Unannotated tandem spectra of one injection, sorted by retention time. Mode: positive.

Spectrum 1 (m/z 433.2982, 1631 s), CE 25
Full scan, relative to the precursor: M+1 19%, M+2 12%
(148.9357,2) / (197.0114,9) / (198.9913,3) / (202.0777,5) / (210.9910,2) / (213.0068,12) / (214.9857,12) / (229.0015,34) / (230.0008,3) / (230.9813,3) / (232.9978,2) / (247.0123,3) / (267.0901,7) / (281.1056,9) / (283.0852,7) / (297.1003,7) / (299.0786,4) / (328.3566,2) / (393.2974,100) / (433.2980,49)

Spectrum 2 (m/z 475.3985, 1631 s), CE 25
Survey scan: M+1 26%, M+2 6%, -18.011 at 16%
(153.0033,3) / (155.0190,15) / (171.0139,100) / (172.0136,8) / (178.0350,6) / (194.0299,23) / (195.0303,2) / (223.1182,5) / (239.1130,25) / (262.1288,6) / (391.3059,10) / (392.3082,3) / (407.3010,3) / (414.3222,3) / (433.2982,3) / (434.3009,4) / (457.3898,3) / (475.4001,73)

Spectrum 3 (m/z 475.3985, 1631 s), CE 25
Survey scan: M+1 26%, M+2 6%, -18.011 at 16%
(137.0083,4) / (153.0033,29) / (154.0029,4) / (155.0190,18) / (171.0139,100) / (172.0136,17) / (173.0108,8) / (194.0299,7) / (202.0777,3) / (221.1024,17) / (222.1035,3) / (223.1179,11) / (224.1189,4) / (239.1130,31) / (240.1148,10) / (391.3060,19) / (392.3082,14) / (407.3009,3) / (435.2988,5) / (457.3895,10) / (458.3926,9) / (475.4001,68)

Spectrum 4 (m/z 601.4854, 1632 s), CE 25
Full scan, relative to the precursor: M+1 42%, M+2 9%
(197.0117,4) / (198.9911,2) / (213.0066,6) / (214.9858,5) / (229.0014,19) / (230.0016,2) / (230.9805,1) / (232.9963,3) / (236.0225,1) / (238.0016,2) / (247.0120,6) / (248.9912,1) / (252.0174,5) / (267.0899,5) / (281.1056,6) / (283.0850,3) / (297.1005,3) / (299.0798,3) / (306.1011,1) / (435.2780,1) / (449.2931,1) / (601.4855,100)

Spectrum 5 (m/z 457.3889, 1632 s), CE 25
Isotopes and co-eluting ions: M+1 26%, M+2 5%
(153.0031,24) / (171.0138,100) / (202.0777,63) / (224.9703,23) / (299.9632,22) / (311.3858,23) / (369.7836,21)

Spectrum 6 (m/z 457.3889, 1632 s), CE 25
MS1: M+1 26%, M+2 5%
(150.9019,39) / (150.9348,35) / (150.9445,31) / (202.0777,100) / (266.0296,37) / (285.7837,35) / (305.1446,31)

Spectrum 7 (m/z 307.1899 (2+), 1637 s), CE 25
(84.1533,29) / (88.1453,30) / (90.2613,29) / (100.8732,27) / (115.2828,27) / (118.1849,32) / (119.4831,29) / (165.3893,29) / (173.5467,60) / (202.0777,100) / (214.7639,31) / (295.3700,29) / (355.3003,35) / (459.6201,31)

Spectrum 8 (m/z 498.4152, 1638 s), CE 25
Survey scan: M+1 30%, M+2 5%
(153.0033,4) / (155.0190,16) / (156.0186,2) / (171.0138,100) / (172.0136,14) / (173.0107,7) / (178.0349,6) / (194.0298,24) / (195.0300,4) / (223.1180,6) / (239.1129,28) / (240.1142,8) / (262.1289,7) / (391.3057,11) / (392.3080,7) / (407.3004,4) / (408.3032,3) / (414.3215,2) / (475.3995,52) / (476.4021,50) / (477.4001,13) / (498.4161,2)

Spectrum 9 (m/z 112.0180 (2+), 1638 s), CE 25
(56.7108,17) / (58.1780,21) / (63.0602,17) / (73.5427,18) / (78.0152,18) / (78.8807,22) / (97.0095,100) / (98.0072,43) / (99.5122,45) / (100.0112,53) / (100.5100,45) / (106.0149,25) / (108.5175,95) / (109.5154,70) / (112.0179,42) / (115.9640,48) / (117.9595,33) / (135.9704,27) / (149.3479,18) / (173.5466,32) / (202.0777,57) / (222.6424,19)

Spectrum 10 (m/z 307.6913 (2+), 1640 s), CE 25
(86.4908,35) / (90.0509,26) / (95.8860,29) / (96.7841,28) / (108.8751,31) / (110.2864,29) / (123.9226,27) / (144.1344,30) / (150.9339,34) / (161.2001,28) / (184.5812,28) / (190.6049,30) / (202.0777,100) / (215.5015,29) / (229.7761,31) / (249.9903,32) / (337.4929,28) / (339.9348,30) / (425.9880,30) / (463.5416,33) / (478.2603,30) / (575.7179,33)

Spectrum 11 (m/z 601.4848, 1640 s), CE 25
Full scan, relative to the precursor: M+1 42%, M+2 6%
(197.0116,6) / (198.9910,3) / (213.0065,9) / (214.9858,8) / (229.0014,25) / (230.0014,3) / (230.9808,1) / (232.9965,4) / (236.0228,2) / (238.0018,2) / (247.0121,8) / (248.0115,1) / (248.9915,2) / (252.0175,6) / (267.0900,5) / (281.1056,7) / (283.0847,4) / (297.1004,4) / (299.0797,3) / (306.1010,1) / (435.2773,1) / (601.4860,100)

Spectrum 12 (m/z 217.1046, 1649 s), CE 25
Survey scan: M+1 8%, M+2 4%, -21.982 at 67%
(81.0112,4) / (150.9310,5) / (150.9375,7) / (150.9504,4) / (151.9417,4) / (202.0777,13) / (217.1046,100)

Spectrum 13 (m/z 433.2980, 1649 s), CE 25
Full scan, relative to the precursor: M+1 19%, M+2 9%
(197.0117,7) / (198.9911,4) / (202.0777,4) / (213.0065,13) / (214.9858,9) / (229.0015,36) / (230.0013,2) / (230.9812,2) / (232.9966,6) / (236.0225,3) / (238.0018,5) / (247.0122,10) / (252.0177,8) / (267.0900,9) / (281.1056,8) / (283.0847,9) / (297.1008,7) / (299.0796,5) / (306.1001,3) / (317.0899,2) / (393.2976,100) / (433.2983,68)

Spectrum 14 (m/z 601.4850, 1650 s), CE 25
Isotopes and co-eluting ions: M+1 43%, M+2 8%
(197.0116,9) / (198.9910,5) / (213.0066,15) / (214.9858,14) / (222.0069,2) / (229.0015,44) / (230.0014,5) / (230.9808,2) / (232.9963,7) / (236.0226,5) / (238.0017,5) / (247.0121,12) / (248.9914,4) / (252.0175,12) / (253.0172,2) / (267.0900,6) / (281.1057,6) / (283.0849,5) / (297.1004,3) / (299.0798,4) / (306.1008,2) / (601.4862,100)

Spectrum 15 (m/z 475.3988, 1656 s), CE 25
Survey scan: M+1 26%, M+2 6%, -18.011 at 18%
(137.0086,6) / (153.0034,31) / (154.0032,4) / (155.0191,19) / (156.0190,3) / (171.0139,100) / (172.0137,17) / (173.0108,9) / (194.0300,5) / (202.0777,3) / (221.1024,10) / (222.1026,3) / (223.1180,7) / (239.1129,22) / (240.1150,6) / (241.1102,3) / (391.3052,8) / (392.3079,6) / (435.2984,4) / (457.3898,4) / (458.3910,4) / (475.3992,28)

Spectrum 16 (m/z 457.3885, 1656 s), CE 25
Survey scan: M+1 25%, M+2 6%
(76.0618,30) / (77.0049,30) / (85.1170,29) / (150.9309,41) / (150.9411,35) / (171.0140,88) / (199.2080,37) / (202.0777,100) / (255.9843,34) / (257.2120,38) / (288.7131,37)

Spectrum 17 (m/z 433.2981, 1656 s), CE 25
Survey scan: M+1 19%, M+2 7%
(197.0113,9) / (198.9908,3) / (202.0777,8) / (213.0068,15) / (214.9859,13) / (229.0015,46) / (230.0018,6) / (232.9967,7) / (236.0223,5) / (238.0016,7) / (247.0118,15) / (248.9909,4) / (252.0176,14) / (267.0898,14) / (281.1053,14) / (283.0846,7) / (297.1000,9) / (299.0795,7) / (306.0994,4) / (351.1844,4) / (393.2973,98) / (433.2979,100)

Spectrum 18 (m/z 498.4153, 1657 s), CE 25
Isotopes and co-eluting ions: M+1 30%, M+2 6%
(137.0085,4) / (153.0034,27) / (154.0030,4) / (155.0190,17) / (171.0139,94) / (172.0137,14) / (173.0108,7) / (194.0299,5) / (221.1024,15) / (222.1038,4) / (223.1181,9) / (239.1129,31) / (240.1141,8) / (391.3057,17) / (392.3079,12) / (407.3003,4) / (457.3892,14) / (458.3915,14) / (459.3907,4) / (475.3994,100) / (476.4018,95) / (477.4003,24)

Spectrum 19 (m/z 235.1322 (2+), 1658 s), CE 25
(67.5610,31) / (68.1917,29) / (77.3682,30) / (79.5539,28) / (83.9632,31) / (96.0699,36) / (104.8072,29) / (116.5338,30) / (127.1822,33) / (149.1531,38) / (158.6660,30) / (160.2824,29) / (173.5465,83) / (178.4439,35) / (195.0879,73) / (202.0777,100) / (259.1841,32) / (267.7225,30) / (343.6244,31) / (380.6269,30)

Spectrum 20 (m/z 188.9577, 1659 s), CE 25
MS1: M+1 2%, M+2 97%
(106.9045,100) / (147.9310,50) / (165.9416,10) / (188.9574,9)

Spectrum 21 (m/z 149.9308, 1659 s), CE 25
(52.5497,81) / (59.6035,74) / (60.0443,68) / (74.3896,74) / (76.8838,76) / (84.4537,100) / (111.1120,72) / (112.4363,77) / (138.2919,87)

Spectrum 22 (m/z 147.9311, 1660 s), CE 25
(52.0126,5) / (64.9273,37) / (70.0619,5) / (101.0597,8) / (123.9642,100) / (124.8877,5) / (145.1853,6)

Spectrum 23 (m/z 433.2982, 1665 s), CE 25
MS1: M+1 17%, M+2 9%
(197.0116,8) / (198.9911,7) / (202.0777,9) / (213.0064,18) / (214.9859,13) / (229.0014,60) / (230.0014,4) / (232.9962,10) / (236.0229,5) / (247.0120,16) / (248.9923,4) / (252.0177,14) / (267.0899,18) / (281.1054,20) / (282.1064,4) / (283.0849,13) / (297.1006,12) / (299.0795,12) / (317.0916,3) / (351.1830,5) / (393.2976,100) / (433.2982,90)

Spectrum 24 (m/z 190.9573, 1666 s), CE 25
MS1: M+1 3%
(59.0492,6) / (108.9042,100) / (149.0234,6) / (149.9306,47) / (167.9413,9) / (169.0346,2) / (190.9573,7)

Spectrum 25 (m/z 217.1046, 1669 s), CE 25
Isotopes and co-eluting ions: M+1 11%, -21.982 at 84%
(81.9744,6) / (135.9465,6) / (202.0777,17) / (205.9253,6) / (213.2286,6) / (217.1048,100)

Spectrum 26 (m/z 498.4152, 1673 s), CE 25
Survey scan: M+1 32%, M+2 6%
(137.0085,4) / (153.0034,29) / (155.0191,17) / (171.0138,100) / (172.0136,6) / (194.0300,6) / (221.1024,18) / (223.1181,11) / (239.1129,34) / (240.1143,3) / (262.1289,2) / (389.2904,4) / (391.3056,24) / (392.3080,5) / (407.3005,6) / (457.3891,11) / (458.3915,4) / (475.3994,67) / (476.4018,21)

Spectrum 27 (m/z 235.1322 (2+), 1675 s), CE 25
(70.1669,50) / (71.2555,33) / (78.6668,34) / (101.0952,41) / (126.1996,32) / (126.8566,30) / (130.1468,30) / (141.6103,30) / (173.5427,43) / (195.0881,41) / (202.0777,100) / (210.0956,30) / (214.0569,32) / (217.9600,30) / (304.4992,31) / (310.8318,43) / (360.8283,39) / (417.4557,33) / (426.5808,45)

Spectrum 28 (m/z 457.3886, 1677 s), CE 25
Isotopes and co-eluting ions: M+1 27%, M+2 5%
(69.9324,24) / (95.0159,35) / (117.0365,100) / (134.1646,23) / (171.0139,52) / (194.0300,28) / (202.0777,85) / (257.2117,33) / (267.0986,31) / (300.9399,29) / (327.0380,26)

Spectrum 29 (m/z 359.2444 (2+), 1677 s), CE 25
(130.5981,30) / (135.8920,37) / (146.9395,34) / (150.9332,60) / (150.9527,37) / (152.1681,30) / (152.8524,31) / (202.0777,100) / (241.0203,58) / (248.0330,29) / (282.0592,38) / (335.9550,34) / (359.2429,42) / (405.2131,63) / (612.8630,35) / (710.4277,33)

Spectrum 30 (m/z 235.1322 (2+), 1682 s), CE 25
(68.6427,30) / (69.5619,30) / (88.3247,34) / (104.3091,34) / (114.2437,29) / (168.8929,28) / (173.5428,53) / (189.7853,31) / (195.0872,36) / (202.0777,100) / (208.4902,30) / (224.4932,31) / (242.9402,33)

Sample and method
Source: Homo sapiens
Instrument: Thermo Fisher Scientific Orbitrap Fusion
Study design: The study asks whether maternal vitamin D status relates to neuroactive metabolites in breast milk and in the stool of breastfed infants. Three mother-infant dyads with sufficient and three with deficient maternal serum vitamin D were compared by untargeted LC-MS/MS of milk and stool.
Material: breast milk
Extract: methanol
Clinical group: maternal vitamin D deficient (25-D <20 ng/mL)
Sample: sample source: Maternal Breast Milk MS Ionization; chromatography: Reversed phase; Phenomenex Luna C18 (100 mm x 1 mm, 3-micron, 100 angstrom Pore)
Study: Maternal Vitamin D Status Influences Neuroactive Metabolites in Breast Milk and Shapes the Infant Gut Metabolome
